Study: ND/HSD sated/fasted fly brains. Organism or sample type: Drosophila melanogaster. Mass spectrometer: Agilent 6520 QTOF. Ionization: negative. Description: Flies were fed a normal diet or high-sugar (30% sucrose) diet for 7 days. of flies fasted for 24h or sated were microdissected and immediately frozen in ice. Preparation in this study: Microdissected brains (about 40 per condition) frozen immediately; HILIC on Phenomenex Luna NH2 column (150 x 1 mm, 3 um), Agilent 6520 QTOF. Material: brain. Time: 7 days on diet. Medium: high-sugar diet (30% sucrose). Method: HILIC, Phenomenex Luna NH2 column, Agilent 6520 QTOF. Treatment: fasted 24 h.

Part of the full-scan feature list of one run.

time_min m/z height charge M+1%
35.34 356.995 8.5e2 - -
35.34 121.030 7.9e2 - -
35.36 247.049 1.2e3 - -
35.41 285.100 1.8e3 - -
35.41 156.947 1.7e3 - -
35.41 194.938 1.7e3 - -
35.41 536.808 7.1e2 - -
35.43 171.138 1.3e3 - -
35.43 115.076 9.3e2 - -
35.44 958.971 9.3e2 - -
35.49 177.041 8.5e2 - -
35.49 141.015 8.1e2 - -
35.51 138.936 6.7e2 - -
35.53 253.018 9.2e2 - -
35.53 209.068 8.9e2 - -
35.53 458.831 6.8e2 - -
35.53 254.905 6.3e2 - -
35.56 120.038 1.3e3 - -
35.56 1176.237 6.9e2 - -
35.56 112.986 6.6e2 - -
35.58 356.996 9.4e2 - -
35.59 214.912 9.3e2 - -
35.59 209.071 9.1e2 - -
35.59 416.874 6.4e2 - -
35.61 285.101 1.7e3 - -
35.61 352.858 1.1e3 - -
35.61 214.915 9.1e2 - -
35.61 257.926 9.0e2 - -
35.61 325.023 6.5e2 - -
35.63 260.921 8.1e2 - -
35.63 287.913 6.6e2 - -
35.64 397.865 1.6e3 - -
35.64 143.110 1.2e3 - -
35.64 294.891 6.5e2 - -
35.66 171.141 1.2e3 - -
35.66 234.923 1.2e3 - -
35.66 121.031 1.1e3 - -
35.66 150.937 8.7e2 - -
35.66 177.043 8.0e2 - -
35.66 314.906 6.5e2 - -
35.69 114.929 7.5e2 - -
35.69 212.076 6.9e2 - -
35.79 435.084 1.6e3 - -
35.79 417.074 8.9e2 - -
35.81 233.923 1.6e3 - -
35.81 114.926 7.3e2 - -
35.81 723.484 6.9e2 2 76
35.83 352.858 1.3e3 - -
35.83 1042.041 7.7e2 - -
35.83 235.183 7.4e2 - -
35.83 214.914 6.7e2 - -
35.84 338.897 1.7e3 - -
35.84 152.934 7.4e2 - -
35.84 293.895 7.0e2 - -
35.84 134.973 6.8e2 - -
35.84 311.909 6.3e2 - -
35.84 272.879 6.3e2 - -
35.86 129.092 7.6e2 - -
35.86 212.912 7.3e2 - -
35.88 156.946 1.5e3 - -
35.88 283.264 1.4e3 - -
35.88 121.029 9.8e2 - -
35.88 311.905 8.0e2 - -
35.89 456.831 1.6e3 1 43
35.89 370.867 1.1e3 - -
35.89 356.993 1.0e3 - -
35.91 395.866 1.3e3 - -
35.91 253.021 8.0e2 - -
35.94 59.015 9.7e2 - -
35.98 209.068 8.3e2 - -
36.03 249.024 9.8e2 - -
36.04 412.822 1.1e3 - -
36.06 440.872 1.1e3 - -
36.06 330.916 7.0e2 - -
36.08 247.047 1.4e3 - -
36.08 398.866 1.1e3 - -
36.08 293.889 8.3e2 - -
36.08 257.925 8.2e2 - -
36.08 150.937 7.0e2 - -
36.09 171.138 1.5e3 - -
36.13 227.200 7.2e2 - -
36.16 194.938 1.5e3 - -
36.16 358.878 7.7e2 - -
36.18 212.913 7.3e2 - -
36.21 285.046 1.6e3 - -
36.21 114.926 8.6e2 - -
36.21 256.236 6.5e2 - -
36.24 177.037 8.2e2 - -
36.24 294.889 6.6e2 - -
36.26 247.046 1.2e3 - -
36.26 115.076 1.0e3 - -
36.26 1042.036 6.5e2 - -
36.28 138.939 8.4e2 - -
36.31 195.035 7.8e2 - -
36.34 120.038 9.8e2 - -
36.34 435.079 8.2e2 - -
36.34 578.814 8.0e2 - -
36.36 310.901 1.4e3 - -
36.36 354.856 6.5e2 - -
36.41 134.973 7.2e2 - -
